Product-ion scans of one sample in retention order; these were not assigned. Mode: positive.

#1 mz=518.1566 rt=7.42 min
91.0432	21
105.0357	19
114.0359	61
115.0471	74
126.0024	13
133.0769	16
143.0800	90
160.0361	16
256.0040	15
258.0428	19
265.1826	18
272.0562	13
274.1099	48
289.1121	16
296.0324	19
297.0537	57
298.0724	14
299.0611	28
300.1002	13
304.0580	28
311.1962	15
324.0650	100
326.0568	19
341.0862	20
342.0776	67
343.0762	20
345.0847	17
346.0389	15
348.1206	21
349.9529	13
400.9940	13
459.3286	15
462.2719	41
477.9331	15
503.3106	76
508.1077	14

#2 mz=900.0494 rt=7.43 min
121.0174	39
125.9999	38
165.0690	31
285.1277	27
294.0342	31
316.1180	22
324.1071	39
346.0224	28
354.1461	48
372.1015	23
383.1746	23
396.0487	100
398.0922	26
449.2394	34
449.9400	33
452.9707	28
486.1644	30
514.1601	88
515.2086	43
555.0433	25
555.1885	19
557.0424	41
558.1649	37
558.7619	34
603.9952	30
610.2894	24
612.2266	22
628.9090	20
692.1840	26
700.4883	28
735.3243	22
742.1100	30
742.7222	19
743.0268	31
768.9521	22
827.3373	36

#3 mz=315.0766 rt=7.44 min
111.0754	7
255.1758	1
259.0673	6
269.1117	4
279.1982	7
281.1761	6
287.2435	6
298.2356	6
307.1744	7
315.0813	100

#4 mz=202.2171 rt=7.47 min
92.9808	5
100.1090	14
101.1234	66
141.9888	13
142.0869	11
142.1526	100

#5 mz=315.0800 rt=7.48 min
91.0460	5
105.0668	4
107.0786	5
119.0271	6
123.0631	3
197.1465	1
243.2989	1
269.0336	2
271.0794	4
299.0521	2
299.7111	2
312.1468	6
315.0773	100

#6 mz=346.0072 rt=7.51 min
87.1114	4
89.9339	4
95.0507	9
96.0652	6
97.0718	45
100.9500	7
101.9720	7
102.9688	6
111.0901	22
112.0965	62
113.1079	6
115.9596	7
117.0589	6
122.0938	5
127.9705	5
128.9855	6
136.0542	5
142.9925	5
156.0838	6
160.9851	7
164.9741	6
199.9919	7
247.0358	3
254.0456	5
258.0311	14
269.2338	7
284.2740	5
289.2054	13
290.9021	5
291.9528	4
300.0378	8
301.8027	3
301.8938	4
302.0226	100
303.0217	9
344.0596	3

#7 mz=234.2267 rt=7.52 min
102.0509	15
102.9604	3
106.0659	100
107.0606	17
109.0904	16
120.0775	42
121.0883	30
122.1068	16
133.0926	37
134.0980	22
135.0939	14
136.0608	21
136.1229	18
137.0826	3
148.1108	95
163.1859	13
178.1529	15
188.9145	17

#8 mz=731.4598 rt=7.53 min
100.0821	13
102.0676	18
110.0679	24
112.0970	12
113.0520	11
116.0737	20
116.1140	13
127.0729	11
129.1045	11
144.0972	52
253.9242	11
293.0938	19
302.2032	21
307.1910	22
339.2871	12
346.0191	23
365.2494	14
383.2463	17
397.2462	18
398.2582	14
462.4395	14
464.2763	13
478.2249	13
525.2642	11
537.9388	11
538.2621	12
544.3605	22
573.3709	60
574.3752	50
575.2048	12
576.3757	100
577.3724	28
685.2341	12
693.3829	12
702.4222	14
731.4605	14

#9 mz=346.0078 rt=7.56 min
84.9576	5
90.9362	9
91.0597	7
97.0712	20
98.0740	8
99.0874	11
99.9478	6
110.9580	6
111.0905	27
112.0958	67
113.1243	9
114.9615	6
116.9755	6
125.9698	6
128.9696	6
131.9868	8
150.0087	6
151.9824	6
157.0332	8
243.0028	6
249.2274	7
257.0370	7
258.0287	23
259.0387	6
284.0091	6
284.1780	6
285.0060	6
286.9962	6
293.2174	5
295.1650	6
302.0189	100
303.0286	18
304.0266	8
315.1690	6
330.2162	6
346.0102	16

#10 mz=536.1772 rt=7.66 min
94.0593	3
99.0877	47
100.0798	15
104.0459	2
106.0619	55
107.0703	4
111.0904	3
114.0350	15
115.0453	9
117.0516	3
117.1028	3
118.0602	4
128.0565	4
132.0392	6
137.0872	2
142.0730	3
143.0818	7
262.0765	2
274.1247	3
276.1320	2
292.1251	3
304.1049	4
305.1482	3
333.0897	23
345.9991	2
350.1161	100
351.1163	19
352.1246	4
376.0931	4
377.1261	2
394.1177	9
395.1109	3
419.0903	2
474.1829	14
480.2722	2
515.4678	3

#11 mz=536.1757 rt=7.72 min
99.0863	56
100.0710	6
101.0783	8
106.0623	57
107.0688	5
113.0381	4
114.0351	17
115.0549	12
117.1025	5
122.0567	3
128.0518	7
143.0768	16
160.0432	5
277.1621	3
292.1344	7
304.1099	6
308.1072	4
320.1238	7
333.0877	38
334.0971	9
335.1479	4
339.0624	3
346.0155	3
350.1156	100
350.7433	3
351.1133	18
353.0917	4
357.2810	4
376.1088	7
377.0863	6
382.1531	3
393.9937	4
394.1047	31
395.1043	4
474.1763	12
475.1875	6

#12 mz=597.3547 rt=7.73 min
109.0943	21
135.1131	18
280.2205	18
301.1244	19
311.1776	19
323.2595	17
337.2398	22
345.2591	21
348.9572	21
349.1774	19
356.2769	17
368.1205	17
368.3066	16
383.9474	16
385.3203	100
386.3173	19
408.0583	27
409.1408	22
410.2328	16
421.3207	19
449.1541	19
464.2701	57
470.2704	18
471.1819	14
487.9324	19
511.1910	15
523.1611	17
525.2785	31
543.3295	27
544.3291	28
553.8976	23
561.3224	64
561.5423	17
562.3606	60
564.9919	19
595.3426	20

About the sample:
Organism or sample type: Homo sapiens
Acquired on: micrOTOF-Q II
Study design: Metabolomics and lipidomics of cells infected with SARS-CoV-2 to find biomarkers of the inflammatory condition.
Method: HPLC-MS, micrOTOF-Q II
Title: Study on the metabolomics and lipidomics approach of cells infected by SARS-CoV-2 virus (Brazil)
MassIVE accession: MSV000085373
